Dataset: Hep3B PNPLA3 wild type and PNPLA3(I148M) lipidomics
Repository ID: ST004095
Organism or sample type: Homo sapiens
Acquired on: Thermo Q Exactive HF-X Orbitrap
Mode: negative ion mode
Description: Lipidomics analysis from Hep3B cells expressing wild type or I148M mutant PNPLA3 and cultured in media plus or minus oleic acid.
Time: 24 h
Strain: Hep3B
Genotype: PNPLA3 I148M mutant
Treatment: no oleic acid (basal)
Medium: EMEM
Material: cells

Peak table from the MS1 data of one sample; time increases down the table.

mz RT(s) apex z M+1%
514.893 425 1.1e5 - -
316.948 425 1.1e5 - -
737.580 425 9.2e4 - -
452.923 425 7.7e4 - -
409.311 425 7.6e4 1 30
473.283 425 5.8e4 - -
214.417 425 5.7e4 - -
300.975 425 5.5e4 - -
716.616 425 4.3e4 - -
829.593 425 3.9e4 1 72
748.620 425 3.8e4 - -
556.881 425 3.8e4 - -
362.942 425 3.6e4 - -
725.642 426 3.1e5 1 49
283.264 426 1.4e5 1 16
839.619 426 1.3e5 1 56
378.918 426 1.0e5 - -
446.905 426 8.8e4 - -
383.189 426 7.3e4 1 22
309.280 426 5.2e4 - -
304.914 426 4.7e4 - -
407.169 426 4.4e4 - -
588.898 426 4.3e4 - -
744.599 426 4.1e4 - -
789.472 433 7.8e4 1 46
593.406 434 1.2e5 1 34
661.394 434 4.1e4 1 39
661.439 440 8.5e4 1 49
691.503 441 7.0e4 1 33
348.954 444 7.5e4 - -
329.033 445 1.9e5 - -
212.910 445 1.9e5 - -
790.632 445 3.7e4 - -
294.950 446 7.6e4 - -
727.648 446 5.8e4 - -
229.905 446 5.7e4 - -
1137.453 446 5.6e4 - -
242.994 446 4.7e4 - -
286.027 446 4.7e4 - -
473.282 446 4.6e4 - -
385.939 446 4.4e4 - -
773.642 446 4.3e4 - -
811.582 447 2.3e5 1 59
841.628 447 2.1e5 1 42
232.986 447 2.0e5 - -
839.619 447 1.3e5 - -
214.416 447 1.2e5 - -
743.595 447 7.8e4 - -
430.069 447 7.5e4 - -
297.059 447 6.2e4 - -
210.884 447 5.7e4 - -
250.964 447 5.3e4 - -
455.153 447 4.4e4 - -
791.612 447 3.9e4 - -
323.122 447 3.9e4 - -
216.380 447 3.7e4 - -
311.223 447 3.7e4 - -
1001.476 448 1.4e5 1 63
736.585 448 1.3e5 - -
264.934 448 9.5e4 - -
715.613 448 8.4e4 - -
1069.464 448 8.3e4 1 68
407.169 448 6.4e4 - -
1063.447 448 6.3e4 - -
302.829 448 5.5e4 - -
995.459 448 5.0e4 - -
1131.434 448 4.5e4 - -
212.881 448 4.0e4 - -
816.539 448 3.6e4 1 76
691.456 449 8.8e4 1 49
853.490 449 3.7e4 - -
650.440 451 9.3e4 - -
562.388 453 3.2e5 1 32
314.112 453 7.6e4 - -
927.462 453 3.8e4 - -
717.519 454 1.8e5 1 42
506.361 454 7.0e4 1 27
859.476 454 6.7e4 1 58
651.444 455 4.9e4 - -
858.548 459 5.1e4 1 36
694.467 460 1.2e5 1 43
717.472 461 1.9e5 1 42
624.425 462 7.0e4 1 49
301.100 462 3.8e4 - -
664.435 464 4.6e4 1 33
750.483 469 5.4e4 1 35
885.491 471 3.8e4 1 49
843.518 474 3.1e5 1 46
879.502 483 4.2e4 1 37
705.519 486 1.0e5 - -
705.472 487 3.8e4 1 43
837.529 487 3.8e4 1 58
901.545 488 8.0e4 1 45
706.522 488 4.8e4 - -
767.488 490 1.1e5 1 51
829.488 491 1.5e5 1 46
842.556 493 2.4e5 - -
214.415 493 4.7e4 - -
866.555 494 7.8e4 - -
935.506 495 3.9e4 1 69
843.560 496 1.2e5 - -
582.881 496 4.2e4 - -
868.570 496 8.0e4 1 51
778.503 496 6.8e4 - -
743.487 497 2.2e5 1 42
901.545 497 4.6e4 - -
754.503 498 7.8e4 1 58
735.530 499 4.4e4 - -
731.488 500 1.5e5 1 42
896.545 500 8.7e4 1 58
690.450 500 6.6e4 - -
844.567 500 5.7e4 1 49
704.451 500 3.8e4 - -
691.455 501 1.2e5 1 38
228.905 502 2.8e5 - -
763.561 502 7.5e4 1 48
1082.648 502 7.4e4 1 61
791.487 502 6.9e4 1 50
214.419 502 4.4e4 - -
708.485 503 6.5e4 1 46
1137.692 503 3.7e4 1 55
1269.733 504 1.0e5 1 88
781.524 504 4.2e4 - -
808.491 505 3.7e4 1 56
804.519 506 3.9e4 - -
780.518 507 8.8e4 - -
846.531 507 4.2e4 - -
315.254 507 3.8e4 - -
731.534 508 8.8e4 1 50
799.523 508 8.0e4 - -
831.517 508 7.1e4 - -
932.489 508 4.2e4 - -
520.377 509 3.1e5 1 29
945.203 509 5.0e4 1 67
492.382 509 4.3e4 - -
730.467 509 3.7e4 - -
1040.638 510 1.5e5 1 51
920.596 510 1.1e5 1 47
864.501 510 9.4e4 1 56
764.499 511 1.2e5 1 45
355.322 512 9.7e4 1 32
780.481 512 3.7e4 - -
691.555 513 6.3e4 1 45
717.472 514 2.3e5 1 51
761.545 515 2.8e5 1 41
776.449 515 4.3e4 - -
560.369 516 3.9e4 - -
222.878 517 1.1e5 - -
550.388 517 7.7e4 1 37
212.964 517 5.8e4 - -
1370.778 518 1.1e5 1 72
220.877 518 8.5e4 - -
210.969 518 6.0e4 - -
807.518 518 4.4e4 - -
204.940 518 4.0e4 - -
872.544 518 1.3e5 1 49
280.055 518 4.6e4 - -
869.534 519 3.5e5 1 53
693.471 519 2.8e5 1 44
901.545 519 1.0e5 - -
522.393 519 9.2e4 1 43
823.579 519 3.9e4 - -
401.083 520 4.2e4 - -
594.435 521 8.1e4 - -
763.512 521 4.6e4 - -
243.160 521 4.5e4 - -
239.092 521 3.7e4 - -
212.979 522 3.1e5 - -
861.490 522 2.2e5 1 60
227.982 522 7.5e4 - -
224.880 522 5.8e4 - -
214.414 523 1.3e5 - -
929.478 523 1.1e5 - -
757.502 523 1.0e5 - -
831.512 523 8.6e4 1 56
280.983 523 6.3e4 - -
211.097 523 4.7e4 - -
1167.700 524 3.6e5 1 82
1066.653 524 3.2e5 1 71
666.451 524 1.2e5 - -
430.069 524 6.2e4 - -
784.491 525 9.6e4 1 59
815.561 525 9.0e4 - -
891.520 525 7.9e4 - -
595.325 525 7.5e4 - -
842.632 525 6.7e4 - -
845.534 525 6.7e4 - -
938.439 525 6.2e4 - -
249.034 525 3.6e4 - -
802.464 526 1.9e5 1 51
718.574 526 1.8e5 1 59
762.508 526 7.9e4 - -
221.878 526 6.5e4 - -
408.172 526 5.8e4 - -
958.503 526 5.0e4 - -
239.129 526 4.5e4 - -
216.879 527 9.5e4 - -
611.449 527 7.8e4 - -
754.504 527 6.8e4 - -
684.461 527 6.6e4 - -
